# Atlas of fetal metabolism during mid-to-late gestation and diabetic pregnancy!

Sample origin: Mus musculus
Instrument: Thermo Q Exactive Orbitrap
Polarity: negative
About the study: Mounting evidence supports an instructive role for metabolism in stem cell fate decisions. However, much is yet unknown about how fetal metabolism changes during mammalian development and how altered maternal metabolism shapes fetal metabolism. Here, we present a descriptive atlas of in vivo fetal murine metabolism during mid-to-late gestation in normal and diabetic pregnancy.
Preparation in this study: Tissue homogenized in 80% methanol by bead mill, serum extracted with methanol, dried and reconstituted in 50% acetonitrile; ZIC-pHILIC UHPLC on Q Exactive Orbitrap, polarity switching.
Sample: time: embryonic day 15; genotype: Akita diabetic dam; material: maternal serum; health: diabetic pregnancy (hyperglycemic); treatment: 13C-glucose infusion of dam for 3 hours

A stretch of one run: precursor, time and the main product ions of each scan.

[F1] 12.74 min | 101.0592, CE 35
> 25 %: 56.9943; 60.9916; 101.0592 | ≤ 5 %: 71.0125; 73.0278; 99.0412

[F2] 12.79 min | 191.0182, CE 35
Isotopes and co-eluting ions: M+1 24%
> 25 %: 85.0279; 87.0072; 111.0071 | 5–25 %: 112.0105; 129.0177; 191.0183 | ≤ 5 %: 57.0331; 86.0313; 88.0103

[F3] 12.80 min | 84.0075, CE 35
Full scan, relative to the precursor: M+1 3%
> 25 %: 50.1799; 51.0973; 52.1356; 54.1534; 58.2039; 59.8616; 69.4817; 69.9632; 74.3416

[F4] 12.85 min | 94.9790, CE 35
> 25 %: 76.9684; 94.9790

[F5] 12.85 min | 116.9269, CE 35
> 25 %: 116.9269 | 5–25 %: 60.9916; 72.9681; 73.0280; 99.9242 | ≤ 5 %: 58.9516; 59.0126; 71.0123; 71.0486

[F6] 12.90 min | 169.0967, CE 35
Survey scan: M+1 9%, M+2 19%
> 25 %: 169.0970 | 5–25 %: 87.0950; 125.0956; 142.1222

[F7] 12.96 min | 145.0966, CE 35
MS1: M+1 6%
> 25 %: 145.0966 | 5–25 %: 56.9943 | ≤ 5 %: 60.9915; 66.0181; 83.0486; 100.9838; 101.0590; 127.0389

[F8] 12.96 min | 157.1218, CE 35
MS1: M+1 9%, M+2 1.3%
> 25 %: 157.1219 | 5–25 %: 113.0593 | ≤ 5 %: 72.9990; 78.9573; 116.9277; 134.9715

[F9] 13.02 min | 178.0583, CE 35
> 25 %: 67.8158; 71.0122; 103.5031; 104.5834; 108.9319; 134.4863; 134.9718

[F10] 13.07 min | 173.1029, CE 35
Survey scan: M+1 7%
> 25 %: 131.0809; 154.9458 | 5–25 %: 154.9583 | ≤ 5 %: 132.0847; 155.9453; 156.0760; 173.1029

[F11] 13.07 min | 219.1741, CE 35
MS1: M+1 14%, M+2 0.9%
> 25 %: 219.1743 | ≤ 5 %: 78.9575

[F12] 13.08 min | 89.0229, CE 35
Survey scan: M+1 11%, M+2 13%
> 25 %: 89.0228 | ≤ 5 %: 59.0123; 60.9916; 71.0125; 73.0100

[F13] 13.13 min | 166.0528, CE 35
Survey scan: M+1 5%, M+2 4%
> 25 %: 79.9557; 166.0528 | 5–25 %: 68.9942; 122.9658 | ≤ 5 %: 60.9916; 80.9636; 122.0314; 140.9766

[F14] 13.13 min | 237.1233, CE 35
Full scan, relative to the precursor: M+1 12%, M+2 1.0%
> 25 %: 237.1233 | 5–25 %: 166.0525; 193.1332; 218.9086 | ≤ 5 %: 58.0031; 59.0125; 61.9869; 72.8895; 116.9272; 138.0938

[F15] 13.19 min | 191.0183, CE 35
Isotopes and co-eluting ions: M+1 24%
> 25 %: 85.0279; 87.0071; 111.0071 | 5–25 %: 112.0105; 129.0176; 191.0182 | ≤ 5 %: 57.0331; 86.0313; 88.0104

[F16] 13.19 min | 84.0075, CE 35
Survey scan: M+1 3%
> 25 %: 54.5489; 61.0596; 79.3142; 79.5880; 79.6232; 80.0813

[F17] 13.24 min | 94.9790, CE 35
> 25 %: 76.9684; 94.9790

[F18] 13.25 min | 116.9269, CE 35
> 25 %: 60.9916; 116.9269 | 5–25 %: 72.9682; 73.0279; 99.9241 | ≤ 5 %: 63.0329; 99.0069

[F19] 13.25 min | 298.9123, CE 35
> 25 %: 280.9017 | 5–25 %: 214.9128; 232.9224; 298.9123

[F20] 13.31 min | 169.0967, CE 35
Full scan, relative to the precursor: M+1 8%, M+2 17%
> 25 %: 169.0973 | 5–25 %: 57.0550; 71.0124; 78.0235; 125.0957; 142.1223; 155.1857; 167.1227

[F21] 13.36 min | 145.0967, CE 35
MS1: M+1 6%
> 25 %: 56.9943; 145.0966 | 5–25 %: 100.9839; 101.0591 | ≤ 5 %: 60.9915; 83.0482; 102.0546

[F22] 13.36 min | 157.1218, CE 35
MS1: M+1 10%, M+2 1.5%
> 25 %: 157.1218 | 5–25 %: 78.9573; 113.0592 | ≤ 5 %: 59.0695; 83.0855; 130.8269; 134.9713

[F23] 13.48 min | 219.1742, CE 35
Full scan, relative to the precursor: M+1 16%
> 25 %: 219.1741 | ≤ 5 %: 78.9576

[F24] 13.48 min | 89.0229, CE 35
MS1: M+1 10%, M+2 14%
> 25 %: 89.0228 | ≤ 5 %: 59.0123; 71.0124; 73.0098

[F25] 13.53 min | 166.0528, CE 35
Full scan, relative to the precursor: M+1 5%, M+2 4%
> 25 %: 79.9557; 166.0527 | 5–25 %: 68.9942; 122.9659 | ≤ 5 %: 56.9942; 60.9916; 80.9636; 122.0308; 140.9766

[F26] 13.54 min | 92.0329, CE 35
> 25 %: 92.0329 | 5–25 %: 55.9280; 73.0099; 75.9885

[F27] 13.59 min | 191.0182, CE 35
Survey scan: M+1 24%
> 25 %: 85.0279; 87.0071; 111.0071 | 5–25 %: 112.0105; 129.0176; 191.0182 | ≤ 5 %: 57.0331; 86.0312; 88.0104

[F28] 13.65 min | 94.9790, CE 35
> 25 %: 76.9684; 94.9790

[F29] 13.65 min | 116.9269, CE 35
> 25 %: 60.9916; 116.9269 | 5–25 %: 72.9681; 73.0279; 99.9241 | ≤ 5 %: 51.9128; 59.0123; 78.8942; 97.8921; 99.0075; 102.0778

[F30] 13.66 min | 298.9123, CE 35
> 25 %: 280.9018 | 5–25 %: 78.9575; 214.9120; 232.9235; 298.9129 | ≤ 5 %: 111.9090; 203.1648

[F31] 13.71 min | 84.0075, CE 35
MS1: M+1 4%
> 25 %: 61.5020; 84.0073

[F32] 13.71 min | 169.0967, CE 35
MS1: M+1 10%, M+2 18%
> 25 %: 169.0973 | 5–25 %: 71.0124; 126.0997; 142.1221; 150.0517

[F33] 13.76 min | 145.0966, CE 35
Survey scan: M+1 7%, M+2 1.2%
> 25 %: 56.9943; 145.0965 | ≤ 5 %: 60.9915; 61.8845; 76.9756; 80.0362; 100.9840; 101.0590; 102.0543

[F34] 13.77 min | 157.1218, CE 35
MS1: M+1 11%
> 25 %: 157.1219 | 5–25 %: 78.9573; 113.0589; 134.9716

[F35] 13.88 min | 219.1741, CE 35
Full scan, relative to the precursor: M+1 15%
> 25 %: 219.1742 | ≤ 5 %: 78.9573

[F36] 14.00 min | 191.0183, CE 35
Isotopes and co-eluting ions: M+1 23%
> 25 %: 85.0279; 87.0072; 111.0072 | 5–25 %: 112.0105; 129.0175; 191.0182 | ≤ 5 %: 57.0331; 86.0314; 88.0105

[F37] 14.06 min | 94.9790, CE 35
> 25 %: 76.9684; 94.9790

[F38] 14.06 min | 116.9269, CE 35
> 25 %: 60.9916; 116.9269 | 5–25 %: 72.9682; 73.0279; 99.9241 | ≤ 5 %: 56.9733; 91.0707

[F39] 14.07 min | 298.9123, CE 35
> 25 %: 280.9021 | 5–25 %: 78.9573; 214.9126; 232.9235; 298.9120 | ≤ 5 %: 107.0772; 139.0711; 167.8676

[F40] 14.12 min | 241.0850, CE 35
> 25 %: 145.0967; 214.9095 | 5–25 %: 147.0745; 167.8658; 225.0261

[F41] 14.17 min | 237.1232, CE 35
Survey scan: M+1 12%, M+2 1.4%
> 25 %: 237.1233 | 5–25 %: 166.0525; 193.1332; 218.9095 | ≤ 5 %: 78.9574; 82.8728; 195.1775; 200.8988

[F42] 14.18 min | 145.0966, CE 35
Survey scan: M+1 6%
> 25 %: 56.9943; 145.0966 | 5–25 %: 100.9840 | ≤ 5 %: 54.9593; 60.9914; 83.0486; 101.0592; 122.1156

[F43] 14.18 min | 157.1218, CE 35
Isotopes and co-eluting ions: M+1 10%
> 25 %: 157.1218 | 5–25 %: 78.9574; 113.0595; 134.9715 | ≤ 5 %: 87.8807; 97.1297

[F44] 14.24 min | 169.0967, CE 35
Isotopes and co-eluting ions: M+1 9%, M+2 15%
> 25 %: 169.0968 | 5–25 %: 58.9632; 71.0122; 122.9653; 125.0955; 142.1221

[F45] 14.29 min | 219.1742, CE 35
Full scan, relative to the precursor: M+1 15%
> 25 %: 219.1741 | ≤ 5 %: 78.9575

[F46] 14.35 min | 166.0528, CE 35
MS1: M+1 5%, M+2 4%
> 25 %: 79.9557; 166.0527 | 5–25 %: 68.9942; 122.9659 | ≤ 5 %: 56.9942; 60.9916; 80.9637; 122.0311; 140.9765

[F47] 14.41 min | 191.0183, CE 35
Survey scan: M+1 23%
> 25 %: 85.0279; 87.0072; 111.0072 | 5–25 %: 112.0106; 129.0177; 191.0184 | ≤ 5 %: 57.0331; 86.0314; 88.0107; 110.9768

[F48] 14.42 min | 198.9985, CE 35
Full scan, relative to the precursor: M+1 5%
> 25 %: 68.9942; 128.9952 | 5–25 %: 58.9924; 146.9859; 154.9583 | ≤ 5 %: 78.9574; 130.9909; 180.9415; 180.9551

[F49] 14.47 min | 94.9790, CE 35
> 25 %: 76.9684; 94.9790

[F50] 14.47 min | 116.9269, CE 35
> 25 %: 60.9916; 116.9269 | 5–25 %: 72.9681; 73.0279; 99.9241 | ≤ 5 %: 59.0122; 89.9958; 100.0200

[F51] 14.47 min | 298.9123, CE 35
> 25 %: 280.9019 | 5–25 %: 214.9111; 232.9241; 298.9126 | ≤ 5 %: 67.9794; 78.9574; 81.9360; 81.9441; 96.0150; 145.9680

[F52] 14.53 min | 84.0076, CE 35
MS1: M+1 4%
> 25 %: 50.8512; 52.8634; 73.1484

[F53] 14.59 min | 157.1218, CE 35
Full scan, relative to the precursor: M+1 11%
> 25 %: 157.1217 | 5–25 %: 78.9573; 113.0593; 134.9711 | ≤ 5 %: 51.9730; 72.0586; 139.0744

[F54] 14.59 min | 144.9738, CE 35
> 25 %: 56.9943; 100.9839 | 5–25 %: 60.9916; 83.0485; 101.0591 | ≤ 5 %: 66.0589; 71.0487; 95.9754; 99.0414

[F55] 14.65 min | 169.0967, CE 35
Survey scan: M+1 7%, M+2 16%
> 25 %: 169.0968 | 5–25 %: 66.9962; 71.0124; 125.0953; 142.1223 | ≤ 5 %: 58.0853

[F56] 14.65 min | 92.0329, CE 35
> 25 %: 92.0329 | 5–25 %: 73.0099; 83.2431

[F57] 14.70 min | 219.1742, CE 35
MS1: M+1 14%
> 25 %: 219.1742 | ≤ 5 %: 78.9575

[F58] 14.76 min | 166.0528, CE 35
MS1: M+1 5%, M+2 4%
> 25 %: 79.9557; 166.0527 | 5–25 %: 68.9942; 122.9659; 140.9765 | ≤ 5 %: 56.9942; 60.9917; 80.9636

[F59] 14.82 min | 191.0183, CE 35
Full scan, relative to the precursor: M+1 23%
> 25 %: 85.0279; 87.0072; 111.0072 | 5–25 %: 112.0105; 129.0174; 191.0179 | ≤ 5 %: 57.0331; 86.0313; 88.0105

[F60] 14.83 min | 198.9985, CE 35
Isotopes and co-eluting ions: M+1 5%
> 25 %: 68.9942; 128.9952 | 5–25 %: 58.9923; 146.9860; 154.9583 | ≤ 5 %: 78.9575; 180.9421; 180.9558

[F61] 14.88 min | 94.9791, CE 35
> 25 %: 76.9684; 94.9790

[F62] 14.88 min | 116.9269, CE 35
> 25 %: 60.9916; 116.9269 | 5–25 %: 72.9681; 73.0279; 99.9241 | ≤ 5 %: 59.0123; 74.9942; 87.0495; 88.1035

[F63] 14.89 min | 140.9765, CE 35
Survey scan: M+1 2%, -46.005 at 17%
> 25 %: 56.9944; 122.9656

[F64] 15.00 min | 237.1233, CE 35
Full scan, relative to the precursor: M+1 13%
> 25 %: 237.1233 | 5–25 %: 166.0527; 193.1329; 218.9093 | ≤ 5 %: 61.9869; 78.9572; 94.9792; 105.1360; 200.8983

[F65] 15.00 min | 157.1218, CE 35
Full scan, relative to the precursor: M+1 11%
> 25 %: 157.1219 | 5–25 %: 78.9573; 134.9716 | ≤ 5 %: 113.0588; 137.8917

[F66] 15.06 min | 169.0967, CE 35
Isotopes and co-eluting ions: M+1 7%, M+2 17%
> 25 %: 169.0969 | 5–25 %: 71.0122; 105.9131; 125.0954; 142.1225; 152.8220

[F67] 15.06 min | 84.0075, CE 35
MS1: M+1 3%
> 25 %: 54.0962; 58.2806; 59.6994; 74.0973

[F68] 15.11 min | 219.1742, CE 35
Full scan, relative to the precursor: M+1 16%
> 25 %: 219.1742 | ≤ 5 %: 78.9574

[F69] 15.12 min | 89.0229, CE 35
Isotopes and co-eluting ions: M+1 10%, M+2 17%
> 25 %: 89.0228 | ≤ 5 %: 59.0123; 64.0570; 65.8845; 71.0123; 73.0100

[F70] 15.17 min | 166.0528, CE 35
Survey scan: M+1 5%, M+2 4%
> 25 %: 79.9557; 166.0527 | 5–25 %: 68.9942; 122.9658; 140.9764 | ≤ 5 %: 56.9943; 60.9916; 80.9635; 122.0312

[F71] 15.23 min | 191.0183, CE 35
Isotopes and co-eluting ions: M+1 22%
> 25 %: 85.0279; 87.0072; 111.0072 | 5–25 %: 112.0105; 129.0178; 191.0181 | ≤ 5 %: 57.0332; 86.0317; 88.0109

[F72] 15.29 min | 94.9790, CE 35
> 25 %: 76.9684; 94.9789

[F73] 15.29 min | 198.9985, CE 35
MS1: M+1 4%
> 25 %: 68.9941; 128.9951 | 5–25 %: 58.9923; 146.9858; 154.9581 | ≤ 5 %: 78.9573; 180.9415; 180.9554

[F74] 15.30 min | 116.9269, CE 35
> 25 %: 60.9916; 116.9269 | 5–25 %: 72.9681; 73.0279; 99.9240 | ≤ 5 %: 59.0123

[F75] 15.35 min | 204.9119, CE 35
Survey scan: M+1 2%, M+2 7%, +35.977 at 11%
> 25 %: 56.9943; 204.9120 | 5–25 %: 59.9840; 72.9682; 114.9634; 120.9712 | ≤ 5 %: 98.9930

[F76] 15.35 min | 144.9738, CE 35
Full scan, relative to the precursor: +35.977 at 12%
> 25 %: 56.9943 | 5–25 %: 60.9916; 83.0486; 100.9841; 101.0590 | ≤ 5 %: 62.9533; 99.0413

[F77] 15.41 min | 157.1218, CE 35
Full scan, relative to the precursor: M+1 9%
> 25 %: 157.1218 | 5–25 %: 78.9574; 113.0591; 134.9713 | ≤ 5 %: 104.0651; 106.1046

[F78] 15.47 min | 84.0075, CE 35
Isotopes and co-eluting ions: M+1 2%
> 25 %: 57.8442; 58.0677; 58.0858; 62.8290; 72.6040; 72.6434

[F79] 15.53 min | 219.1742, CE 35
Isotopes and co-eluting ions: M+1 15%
> 25 %: 219.1741 | ≤ 5 %: 219.0896; 219.2110; 219.2163; 219.2494

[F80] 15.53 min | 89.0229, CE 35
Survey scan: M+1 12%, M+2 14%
> 25 %: 89.0228 | ≤ 5 %: 58.0422; 59.0124; 65.9412; 66.9432; 71.0124; 73.0098; 86.0693

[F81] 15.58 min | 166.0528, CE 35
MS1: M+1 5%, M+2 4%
> 25 %: 79.9557; 166.0527 | 5–25 %: 60.9916; 68.9942; 122.9659; 140.9764 | ≤ 5 %: 56.9942; 59.9836; 80.9636

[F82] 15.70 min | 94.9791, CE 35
> 25 %: 76.9684; 94.9790

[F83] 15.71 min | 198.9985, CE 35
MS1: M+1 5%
> 25 %: 128.9953 | 5–25 %: 58.9924; 68.9942; 146.9861; 154.9584 | ≤ 5 %: 130.9914; 180.9557

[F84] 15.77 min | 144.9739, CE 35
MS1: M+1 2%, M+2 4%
> 25 %: 56.9943 | 5–25 %: 60.9916; 100.9839; 101.0592 | ≤ 5 %: 72.8942; 83.0486; 99.0414

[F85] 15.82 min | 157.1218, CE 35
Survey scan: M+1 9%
> 25 %: 157.1219 | 5–25 %: 74.0230; 113.0592; 134.9713 | ≤ 5 %: 57.8923; 78.9573; 86.0079; 104.8571; 121.1620

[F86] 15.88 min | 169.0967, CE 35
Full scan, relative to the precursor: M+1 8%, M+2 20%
> 25 %: 169.0971 | 5–25 %: 61.0701; 68.9926; 71.0123; 71.8951; 85.9026; 124.9703; 142.1223

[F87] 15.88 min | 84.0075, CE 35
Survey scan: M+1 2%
> 25 %: 52.3018; 60.9345; 70.6070; 77.4782

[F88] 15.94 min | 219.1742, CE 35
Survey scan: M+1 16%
> 25 %: 219.1742 | ≤ 5 %: 219.0783; 219.1015; 219.1387; 219.2196; 219.2579

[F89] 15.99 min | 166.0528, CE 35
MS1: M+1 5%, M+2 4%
> 25 %: 79.9557; 122.9659; 140.9765; 166.0527 | 5–25 %: 60.9916; 68.9942 | ≤ 5 %: 56.9942; 59.9837; 80.9636; 96.9868; 122.0312; 136.0511

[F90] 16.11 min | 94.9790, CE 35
> 25 %: 76.9684; 94.9790

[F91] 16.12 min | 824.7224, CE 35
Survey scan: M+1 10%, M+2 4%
> 25 %: 188.9375; 506.8289; 612.7958 | 5–25 %: 400.8673; 502.1849; 718.7599
